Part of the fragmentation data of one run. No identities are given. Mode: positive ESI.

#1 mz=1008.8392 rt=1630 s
strong (>30%): 989.9521 990.9358
medium (5-30%): 744.6328 948.0326 948.8749 950.0783 951.1373 972.1661 973.1072 991.9402

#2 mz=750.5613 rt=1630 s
strong (>30%): 731.6943 732.6082
medium (5-30%): 663.4832 687.7194 689.5456 690.5794 706.5933 714.5376 715.5567 733.5345

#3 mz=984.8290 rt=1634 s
strong (>30%): 965.9305 966.9264 984.8272
medium (5-30%): 910.6757 923.0969 924.0283 925.0079 947.9394 948.8861 968.0192

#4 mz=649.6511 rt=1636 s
strong (>30%): 593.4109 631.5834
medium (5-30%): 155.1717 183.1666 225.1469 239.1343 297.2590 375.3857 393.4119 537.3301

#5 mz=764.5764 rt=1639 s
strong (>30%): 745.6667 746.6898 747.7025
medium (5-30%): 690.5449 704.6483 705.8267 706.6666 718.7000 728.7259 729.7090

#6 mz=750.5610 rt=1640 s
strong (>30%): 731.8320 732.6584 733.7000
medium (5-30%): 663.6306 689.6200 690.5574 713.7183 714.7478 715.6920 731.0783

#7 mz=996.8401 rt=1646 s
strong (>30%): 977.9686 978.9896
medium (5-30%): 854.8912 855.8781 935.9867 936.9501 951.0317 960.0089 961.0427 980.0547

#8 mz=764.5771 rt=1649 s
strong (>30%): 745.7627 746.6467 747.5538
medium (5-30%): 633.6677 704.4504 706.8010 718.8774 727.9893 728.8506 729.7953

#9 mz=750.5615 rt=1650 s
strong (>30%): 731.7193 732.6902 733.7368
medium (5-30%): 663.6039 687.8408 689.7787 690.5559 704.8816 714.7263 715.7902

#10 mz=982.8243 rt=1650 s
strong (>30%): 963.9789 964.9578
medium (5-30%): 894.9839 908.8970 922.0076 922.9892 924.9548 946.0310 946.9807 965.9138

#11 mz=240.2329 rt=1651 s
strong (>30%): 100.1278 150.1852 180.2193 194.1630 222.1303 223.1752
medium (5-30%): 141.1345 154.1135 183.2199 208.2226

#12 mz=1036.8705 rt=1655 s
strong (>30%): 1018.0867 1019.0220
medium (5-30%): 504.3741 772.6919 948.9833 977.0154 979.0040 1001.0861 1008.7784 1019.9167

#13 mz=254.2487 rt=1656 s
strong (>30%): 236.2103
medium (5-30%): 137.0291 179.2097 180.2184 182.1888 194.2120 196.1467 208.2171 212.2299 237.1166

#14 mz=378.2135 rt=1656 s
strong (>30%): 360.2990
medium (5-30%): 123.1027 290.2565 318.3875 320.2576 332.3364 336.2914 342.1996 359.3027 361.2161

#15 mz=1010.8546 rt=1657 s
strong (>30%): 992.0003 993.0027
medium (5-30%): 504.3967 746.5536 949.8834 951.0305 964.1412 973.9474 975.0673 993.9602

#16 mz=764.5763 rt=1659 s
strong (>30%): 745.7978 746.6744
medium (5-30%): 507.4072 508.4667 663.4756 704.7122 728.8087 729.6964 745.1058 747.7291

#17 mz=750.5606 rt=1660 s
strong (>30%): 731.8790 732.6902 733.7030
medium (5-30%): 663.6578 689.6718 690.6965 691.5977 692.5200 714.6392 715.7574

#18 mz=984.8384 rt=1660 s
strong (>30%): 965.9365 966.9331 984.8408
medium (5-30%): 924.0312 925.0221 926.0605 940.5229 947.9986 948.9625 967.9753

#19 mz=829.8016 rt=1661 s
strong (>30%): 523.4741 570.5496
medium (5-30%): 95.0858 225.2222 272.2976
weak (<5%): 109.1016

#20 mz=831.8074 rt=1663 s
strong (>30%): 571.6292 572.5891
medium (5-30%): 523.5580 524.5488 525.5378 570.5774 814.7938

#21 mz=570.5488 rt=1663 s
strong (>30%): 225.2011 272.3100
medium (5-30%): 135.0980 149.1171 254.2782 299.3086 328.3660 496.6066
weak (<5%): 137.1024

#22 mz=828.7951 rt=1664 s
strong (>30%): 523.4739 569.5432
medium (5-30%): 225.2221

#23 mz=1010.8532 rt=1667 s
strong (>30%): 991.9412 992.9785
medium (5-30%): 504.3627 746.7296 950.3504 951.0261 952.2075 974.0112 974.9868 994.0953

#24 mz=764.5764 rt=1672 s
strong (>30%): 745.6029 746.6849
medium (5-30%): 663.5419 703.5956 704.6378 711.6368 718.8842 728.6161 729.7214 747.7084

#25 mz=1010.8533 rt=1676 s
strong (>30%): 991.9725 992.9911
medium (5-30%): 950.0488 950.9896 952.9826 964.2383 974.0389 975.0459 993.9000
weak (<5%): 746.7179

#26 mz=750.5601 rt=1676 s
strong (>30%): 731.7638 732.6992 733.6632
medium (5-30%): 662.6324 687.6032 689.4316 690.6519 713.8111 714.5876 715.6648

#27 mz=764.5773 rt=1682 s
strong (>30%): 746.6804
medium (5-30%): 704.6174 728.8013 729.6216 745.7758 747.6768
weak (<5%): 536.6112 662.4344 720.6310 730.6554

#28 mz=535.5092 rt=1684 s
strong (>30%): 461.4495 517.4741
medium (5-30%): 443.4506 475.3354 477.5043 479.1037 489.4287 499.4727 516.7745 518.3910

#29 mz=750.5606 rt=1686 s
strong (>30%): 731.7092 732.6754 733.5876
medium (5-30%): 387.2644 661.5375 663.4911 689.6330 690.6664 714.6723 715.6194

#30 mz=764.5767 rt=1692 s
strong (>30%): 745.7408 746.6245 747.6647
medium (5-30%): 686.6048 703.6556 704.4662 705.3407 706.6412 728.5798 729.5656

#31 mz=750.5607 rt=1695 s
strong (>30%): 731.6245 732.6604
medium (5-30%): 662.6670 663.5699 687.7719 690.6564 713.6556 714.5669 715.6349 733.6100

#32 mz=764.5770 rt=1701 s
strong (>30%): 745.9059 746.7186
medium (5-30%): 574.4532 634.4720 664.6039 704.7138 720.6981 728.6400 729.6770 747.6845

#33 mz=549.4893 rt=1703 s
strong (>30%): 95.0858 97.1014 109.1015 111.1172 121.1017 123.1173 135.1174 549.4828
medium (5-30%): 137.1331 237.2223

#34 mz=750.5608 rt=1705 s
strong (>30%): 731.5457 732.5637 733.6304
medium (5-30%): 662.3413 663.5065 688.6241 689.5645 690.5340 714.7349 715.6326

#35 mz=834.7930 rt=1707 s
strong (>30%): 123.1178 184.0747 201.0155 241.2680 254.1773 270.1971 327.3758 509.7544 631.7243 773.1218

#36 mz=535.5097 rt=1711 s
strong (>30%): 517.4391
medium (5-30%): 155.1534 169.2017 225.2343 237.2248 281.0822 295.3022 475.3350 499.5023 518.4067

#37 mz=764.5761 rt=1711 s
strong (>30%): 728.4388 745.7211 746.6716 747.6479
medium (5-30%): 686.9450 703.6144 704.6183 706.5450 729.5696 755.7415

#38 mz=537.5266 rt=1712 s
strong (>30%): 281.2936 519.4650
medium (5-30%): 141.1400 155.1141 169.1888 225.1469 297.2930 477.4778 518.8032 520.4529

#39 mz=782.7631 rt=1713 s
strong (>30%): 95.0857 97.1017 109.1017 123.0811 137.1326 184.0737 218.2446 624.5625 671.9149 764.7667

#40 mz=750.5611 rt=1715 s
strong (>30%): 731.6724 732.6251
medium (5-30%): 661.5054 663.5347 689.7052 690.5327 705.7667 714.6827 715.6897 733.6781

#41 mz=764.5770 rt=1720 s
strong (>30%): 745.8826 746.6906
medium (5-30%): 676.5096 703.1162 703.9044 706.7084 718.8129 728.6873 729.7047 747.7660

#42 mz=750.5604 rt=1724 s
strong (>30%): 714.4898 731.7125 732.6497 733.6349
medium (5-30%): 381.4186 662.6671 663.5958 689.7470 690.6680 715.5474

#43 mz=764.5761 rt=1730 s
strong (>30%): 745.7706 746.6551 747.6777
medium (5-30%): 690.6979 704.0780 704.7288 706.7319 710.6324 728.5485 729.8251

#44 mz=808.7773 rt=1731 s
strong (>30%): 102.1286 109.1018 120.0272 123.0810 164.8498 184.0746 189.7711 570.7637 607.1254 787.7894

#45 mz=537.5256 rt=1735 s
strong (>30%): 127.0392 225.1287 263.2603 281.1807 297.2900 519.3817
medium (5-30%): 141.1312 169.2012 239.2725 477.5535

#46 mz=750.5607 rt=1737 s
strong (>30%): 731.6266 732.6254 733.7257
medium (5-30%): 661.6555 662.8804 663.6453 690.6277 692.6235 714.6052 715.6194

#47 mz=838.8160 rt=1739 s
strong (>30%): 820.8562
medium (5-30%): 551.7257 565.3438 750.7144 761.6164 778.7622 792.8834 802.6701 820.2126 821.7546

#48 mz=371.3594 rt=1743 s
strong (>30%): 136.1177 162.1395 190.1888 234.2122 244.2386 245.2147 259.1955 260.2860 261.2160 289.2735

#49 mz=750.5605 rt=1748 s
strong (>30%): 731.5638 732.5728 733.5237
medium (5-30%): 663.6441 689.5683 690.6248 706.6351 713.5657 714.6507 715.6116

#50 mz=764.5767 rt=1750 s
strong (>30%): 745.8469 746.7065 747.7268
medium (5-30%): 690.6515 703.7896 704.7369 706.2725 728.8299 729.7047 732.3446

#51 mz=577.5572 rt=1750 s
strong (>30%): 559.4899
medium (5-30%): 239.1984 265.1769 313.2857 517.4708 519.4304 531.4940 541.4857 558.6860 560.3834

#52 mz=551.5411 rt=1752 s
strong (>30%): 495.2549 533.4567
medium (5-30%): 239.1294 295.2206 491.3495 515.4748 532.6002 534.4653
weak (<5%): 154.9929 505.4881

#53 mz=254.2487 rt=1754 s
strong (>30%): 182.1942 194.0440 236.1098
medium (5-30%): 137.0995 155.1615 168.1720 179.1667 196.0854 208.2668 237.2385

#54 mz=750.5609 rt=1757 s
strong (>30%): 731.6476 732.6484 733.7091
medium (5-30%): 662.7314 663.6128 689.7131 690.6641 692.6112 714.6607 715.6747

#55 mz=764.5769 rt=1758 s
strong (>30%): 102.1281
weak (<5%): 109.1016

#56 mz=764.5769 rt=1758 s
strong (>30%): 745.9612 746.6865
medium (5-30%): 632.3898 701.7148 704.6697 706.5872 728.6758 729.6448 730.6734 747.6040

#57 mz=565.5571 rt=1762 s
strong (>30%): 547.4717
medium (5-30%): 155.0151 253.1944 297.2370 309.2616 505.4977 519.4437 529.4854 546.5212 548.4551

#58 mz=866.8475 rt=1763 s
strong (>30%): 102.1282 109.1015 121.1020 123.0814 123.1174 270.2998 280.1561 345.7178 694.1722 848.7903

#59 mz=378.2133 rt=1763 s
strong (>30%): 360.3204
medium (5-30%): 97.1268 123.1219 304.3333 318.2413 342.3535 359.6794 361.2547
weak (<5%): 115.0796 332.3116

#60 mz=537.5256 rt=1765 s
strong (>30%): 281.2185 519.4900
medium (5-30%): 225.1715 263.3153 297.2937 477.2843 481.2841 501.3779 518.8654 520.3617

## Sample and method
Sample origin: Homo sapiens
MS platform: LTQ Orbitrap Velos
Study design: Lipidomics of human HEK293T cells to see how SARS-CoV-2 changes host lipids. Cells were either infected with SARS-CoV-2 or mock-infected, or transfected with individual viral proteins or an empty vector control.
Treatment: mock infection
Time: 24 h
Material: cells
Strain: HEK293T-ACE2
Project: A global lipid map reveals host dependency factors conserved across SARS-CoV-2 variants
